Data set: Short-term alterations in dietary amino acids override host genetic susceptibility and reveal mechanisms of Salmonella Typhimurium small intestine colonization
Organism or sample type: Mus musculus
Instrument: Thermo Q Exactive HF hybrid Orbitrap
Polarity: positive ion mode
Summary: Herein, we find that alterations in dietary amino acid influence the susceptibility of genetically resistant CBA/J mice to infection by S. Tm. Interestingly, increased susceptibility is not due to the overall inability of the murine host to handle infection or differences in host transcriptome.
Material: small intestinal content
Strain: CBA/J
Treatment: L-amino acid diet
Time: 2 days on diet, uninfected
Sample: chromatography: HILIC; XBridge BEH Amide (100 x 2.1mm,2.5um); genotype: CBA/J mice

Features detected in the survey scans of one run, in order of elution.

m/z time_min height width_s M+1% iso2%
74.0964 17.72 2.6e6 4 - -
134.0812 17.72 2.7e5 3 - -
118.0862 17.73 8.9e5 7 - -
74.0964 17.76 2.5e6 2 - -
74.0964 17.78 2.5e6 2 - -
74.0964 17.78 2.5e6 1 - -
74.0964 17.82 2.7e6 3 - -
134.0813 17.82 2.8e5 8 - -
118.0862 17.85 9.2e5 3 - -
162.0762 17.85 5.4e5 19 - -
74.0964 17.86 2.6e6 2 - -
118.0862 17.87 8.5e5 1 - -
74.0964 17.89 2.7e6 3 - -
134.0813 17.91 2.8e5 3 - -
74.0965 17.92 2.6e6 1 - -
118.0862 17.92 9.1e5 2 - -
74.0964 17.93 2.6e6 1 - -
74.0964 17.93 2.9e6 2 - -
118.0863 17.94 8.8e5 1 - -
134.0813 17.94 2.8e5 3 - -
74.0965 17.98 2.9e6 1 - -
118.0862 17.98 8.6e5 2 - -
134.0812 17.98 2.9e5 19 - -
74.0964 18.00 2.9e6 2 - -
102.1279 18.02 3.1e5 37 - -
74.0964 18.04 2.9e6 3 - -
118.0862 18.04 8.6e5 3 - -
74.0964 18.06 2.8e6 1 - -
102.1279 18.09 3.2e5 14 - -
74.0964 18.11 3.0e6 2 - -
118.0862 18.11 8.7e5 5 - -
74.0964 18.11 2.9e6 1 - -
74.0964 18.15 2.9e6 3 - -
74.0964 18.18 3.1e6 1 - -
118.0862 18.18 8.5e5 2 - -
74.0964 18.18 2.8e6 1 - -
118.0862 18.21 8.8e5 4 - -
162.0762 18.21 5.4e5 14 - -
118.0863 18.22 8.9e5 2 - -
74.0964 18.25 2.9e6 3 - -
